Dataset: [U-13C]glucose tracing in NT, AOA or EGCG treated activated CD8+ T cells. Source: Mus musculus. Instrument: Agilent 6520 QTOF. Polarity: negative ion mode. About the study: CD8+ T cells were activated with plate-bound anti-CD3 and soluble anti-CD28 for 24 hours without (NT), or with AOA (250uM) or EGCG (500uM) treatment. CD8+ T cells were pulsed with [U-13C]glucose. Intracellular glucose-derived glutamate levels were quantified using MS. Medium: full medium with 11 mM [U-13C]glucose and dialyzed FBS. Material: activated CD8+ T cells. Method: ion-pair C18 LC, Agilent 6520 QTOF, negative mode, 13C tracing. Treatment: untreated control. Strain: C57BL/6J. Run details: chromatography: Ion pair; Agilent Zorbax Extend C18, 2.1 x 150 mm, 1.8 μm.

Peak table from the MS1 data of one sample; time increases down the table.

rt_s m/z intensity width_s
407 316.126 1.3e3 3
408 314.118 3.1e3 2
408 218.033 2.1e3 8
408 200.017 2.3e3 5
408 273.970 1.5e3 7
409 116.928 1.6e3 4
410 198.917 4.0e3 5
410 196.894 1.7e3 4
410 284.914 1.4e3 3
410 232.942 1.3e3 3
410 132.944 1.2e3 2
410 210.963 3.5e3 4
410 154.927 1.9e3 3
411 134.868 1.6e3 5
411 100.933 1.2e3 6
411 134.865 1.6e3 4
411 132.867 1.5e3 6
411 955.972 4.5e3 5
411 226.981 1.4e3 3
412 428.041 2.8e3 2
412 545.994 1.3e3 2
412 269.976 4.3e3 4
412 426.035 4.0e3 2
412 328.058 1.6e3 2
412 345.010 1.3e3 3
412 509.094 1.2e3 1
412 311.092 2.9e3 2
412 203.020 2.1e3 2
412 312.096 1.4e3 3
412 300.077 1.2e3 2
412 248.053 3.9e3 2
413 433.071 4.6e3 2
413 384.979 3.6e3 2
413 181.038 2.1e3 2
413 272.089 2.0e3 1
413 553.028 1.4e3 2
413 474.151 1.3e3 2
413 128.039 4.4e3 2
413 481.161 2.7e3 2
413 109.041 2.2e3 2
413 149.073 1.4e3 1
413 576.192 3.5e3 1
413 477.008 2.7e3 1
413 455.028 2.4e3 1
413 546.182 2.2e3 2
413 573.199 1.8e3 1
413 617.130 4.0e3 1
413 544.176 3.0e3 3
414 1017.334 1.6e3 1
414 513.146 3.1e3 9
415 1158.093 4.6e3 6
416 107.045 2.3e3 2
416 105.038 1.5e3 2
416 427.152 1.3e3 2
416 338.067 1.4e3 4
416 427.147 1.3e3 3
417 767.207 1.3e3 7
419 338.067 1.6e3 4
419 409.104 3.2e3 5
420 413.116 1.6e3 6
420 773.225 1.2e3 5
421 1017.336 2.4e3 4
421 249.060 1.3e3 3
421 100.935 1.3e3 4
421 249.063 1.3e3 3
421 247.057 2.2e3 4
421 181.026 1.3e3 2
421 877.212 2.1e3 2
421 358.052 1.9e3 2
422 359.048 1.4e3 1
422 171.004 1.4e3 14
422 100.932 1.3e3 4
422 285.081 4.3e3 2
422 477.010 2.0e3 2
422 199.032 3.7e3 2
422 580.209 1.8e3 2
422 511.086 1.5e3 2
422 591.248 1.3e3 2
422 367.061 2.3e3 3
422 226.981 1.2e3 1
422 754.281 1.2e3 1
423 443.053 1.6e3 2
423 174.016 3.9e3 13
423 602.182 3.7e3 2
423 605.191 1.8e3 2
424 243.077 1.9e3 2
424 562.209 2.2e3 1
424 297.078 1.9e3 3
424 816.304 1.8e3 2
424 611.175 1.8e3 2
424 679.161 1.3e3 2
424 871.283 4.1e3 1
424 868.278 2.6e3 2
424 712.154 2.4e3 3
424 559.203 2.1e3 2
424 819.317 2.0e3 1
424 431.118 1.8e3 2
424 373.098 3.1e3 2
425 422.059 3.5e3 3
425 709.152 2.4e3 3
425 731.131 2.1e3 3
425 734.137 1.8e3 2
425 452.048 3.9e3 4
425 455.056 2.0e3 3
425 425.070 1.6e3 3
425 474.030 3.5e3 4
425 477.036 2.2e3 2
426 572.006 2.0e3 3
426 593.988 1.2e3 3
426 234.028 1.5e3 10
427 337.059 1.3e3 3
427 323.033 1.7e3 4
427 232.943 1.7e3 7
427 210.963 2.3e3 8
427 456.843 1.5e3 5
428 434.863 2.2e3 5
428 336.885 3.6e3 6
428 247.056 1.3e3 3
428 124.007 1.3e3 5
429 198.917 2.8e3 6
429 554.823 1.2e3 5
429 284.915 1.8e3 4
429 69.069 1.3e3 6
429 273.985 1.2e3 3
429 252.002 2.6e3 4
430 451.124 1.9e3 3
430 154.927 2.0e3 7
430 174.948 1.4e3 8
430 306.077 1.2e3 10
431 226.981 1.5e3 9
431 372.079 1.6e3 2
432 412.039 2.8e3 3
432 453.966 1.7e3 2
432 431.984 3.1e3 2
432 434.993 1.6e3 3
432 337.017 2.8e3 2
432 529.118 1.7e3 2
432 454.096 2.3e3 2
432 285.044 2.0e3 2
432 293.081 2.0e3 2
433 291.077 2.7e3 3
433 429.103 2.5e3 2
433 432.113 2.4e3 3
433 382.121 1.5e3 2
433 615.046 1.2e3 2
433 498.102 2.0e3 2
433 174.016 1.7e3 6
433 495.089 4.4e3 2
433 475.147 2.5e3 2
433 612.168 1.7e3 2
433 615.177 1.7e3 2
433 498.097 2.1e3 2
434 861.221 1.8e3 2
434 700.138 1.2e3 2
434 411.123 1.5e3 2
434 767.233 1.6e3 3
435 296.051 3.0e3 6
435 122.985 1.4e3 6
435 960.326 1.3e3 3
435 1012.298 3.1e3 3
435 927.209 2.8e3 4
435 744.143 4.1e3 5
435 616.177 2.5e3 5
435 799.239 1.9e3 3
435 851.214 1.8e3 3
435 1110.275 1.3e3 4
435 799.246 1.7e3 2
435 501.099 1.2e3 5
436 584.168 2.1e3 4
436 420.157 1.4e3 7
436 531.088 2.9e3 6
436 766.126 2.2e3 6
436 949.192 1.4e3 4
437 714.156 2.2e3 5
437 561.077 1.5e3 8
437 957.969 2.8e3 17
437 583.059 2.9e3 9
438 348.023 2.0e3 9
438 378.011 3.2e3 10
438 239.035 2.6e3 4
438 956.976 1.7e3 18
439 239.032 2.1e3 6
439 69.069 1.3e3 5
439 681.034 1.5e3 6
440 399.994 2.9e3 8
440 497.970 1.3e3 3
441 133.027 1.5e3 8
441 154.927 1.3e3 8
441 234.028 2.1e3 12
441 134.036 4.2e3 4
441 276.085 2.0e3 3
442 238.094 1.5e3 3
442 482.080 1.2e3 2
442 367.105 4.0e3 3
442 359.118 3.3e3 2
442 132.867 2.1e3 26
442 230.073 1.7e3 4
442 299.014 1.3e3 1
442 136.042 1.2e3 5
442 221.052 3.8e3 2
